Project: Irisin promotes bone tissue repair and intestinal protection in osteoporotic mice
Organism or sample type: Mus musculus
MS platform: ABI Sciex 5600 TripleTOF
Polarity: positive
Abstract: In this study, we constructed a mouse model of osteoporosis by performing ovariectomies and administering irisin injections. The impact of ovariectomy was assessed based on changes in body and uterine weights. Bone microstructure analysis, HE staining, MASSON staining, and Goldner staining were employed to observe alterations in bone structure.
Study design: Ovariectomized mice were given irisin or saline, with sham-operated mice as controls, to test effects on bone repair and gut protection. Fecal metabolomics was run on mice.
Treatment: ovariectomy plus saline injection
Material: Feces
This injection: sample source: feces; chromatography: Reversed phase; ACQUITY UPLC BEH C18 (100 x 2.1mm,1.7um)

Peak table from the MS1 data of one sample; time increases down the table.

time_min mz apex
1.58 181.1338 2.8e6
1.58 253.0933 9.6e5
1.58 375.2135 9.3e5
1.58 130.0082 9.3e5
1.59 254.0664 1.7e6
1.59 91.0281 1.5e6
1.59 159.9694 1.2e6
1.59 79.0186 1.2e6
1.59 203.0554 1.1e6
1.59 332.1821 1.0e6
1.59 102.0134 7.1e5
1.59 276.1556 7.0e5
1.60 184.0608 5.0e6
1.60 494.2110 2.5e6
1.60 246.2068 8.2e5
1.60 200.1284 8.1e5
1.60 274.1768 7.1e5
1.62 253.0825 5.1e6
1.62 125.9865 3.9e6
1.62 198.0951 3.1e6
1.62 155.0817 2.0e6
1.62 221.0923 1.4e6
1.62 128.9511 1.0e6
1.62 186.1855 1.0e6
1.62 171.9932 9.6e5
1.62 161.0712 7.1e5
1.63 158.9616 3.1e6
1.63 140.0343 2.2e6
1.63 130.9667 1.5e6
1.63 182.1291 1.3e6
1.63 158.0031 1.0e6
1.63 132.0039 9.8e5
1.63 131.9747 7.8e5
1.65 213.1350 1.6e6
1.65 284.1612 9.2e5
1.65 280.1299 7.3e5
1.66 181.0975 3.4e6
1.66 158.1178 2.9e6
1.66 150.0552 2.6e6
1.66 217.1915 1.3e6
1.66 161.0962 1.0e6
1.66 254.1616 9.7e5
1.66 99.5127 9.2e5
1.66 212.1342 7.0e5
1.67 345.2027 4.0e6
1.67 423.1980 1.6e6
1.67 167.0818 1.5e6
1.67 218.1391 1.2e6
1.67 99.0142 8.9e5
1.67 320.1723 7.3e5
1.67 271.1407 7.2e5
1.67 308.1345 7.1e5
1.69 269.1139 2.0e6
1.69 225.1602 1.9e6
1.69 169.0610 7.0e5
1.70 183.0518 5.6e6
1.70 275.1243 1.8e6
1.71 190.1441 3.4e6
1.71 233.1138 1.3e6
1.71 240.1236 1.2e6
1.71 212.0922 9.8e5
1.71 299.0821 9.3e5
1.71 202.0713 7.8e5
1.71 296.1250 7.4e5
1.72 204.1235 5.9e6
1.72 239.1032 3.1e6
1.72 224.0784 1.6e6
1.72 194.1041 1.6e6
1.72 213.0874 1.2e6
1.73 160.0760 4.6e6
1.73 194.1180 4.0e6
1.73 137.1075 1.9e6
1.73 342.1667 1.6e6
1.73 183.1132 1.5e6
1.73 164.0934 1.4e6
1.73 177.1026 1.4e6
1.73 150.0916 1.2e6
1.73 285.0837 8.4e5
1.73 228.0871 7.5e5
1.74 253.1189 3.4e6
1.74 245.1611 1.1e6
1.74 346.1977 1.0e6
1.74 280.2028 8.6e5
1.74 156.1077 8.0e5
1.74 188.1396 7.9e5
1.74 196.1449 7.2e5
1.76 662.7438 1.5e6
1.76 245.1865 8.3e5
1.77 201.1475 2.6e6
1.77 141.0660 2.6e6
1.77 197.1289 1.8e6
1.77 283.0877 1.1e6
1.77 172.5897 9.4e5
1.78 182.0929 2.4e6
1.78 245.1502 1.9e6
1.78 365.1928 1.9e6
1.78 283.1296 1.8e6
1.78 172.0607 1.4e6
1.78 99.0142 8.1e5
1.78 183.6109 7.5e5
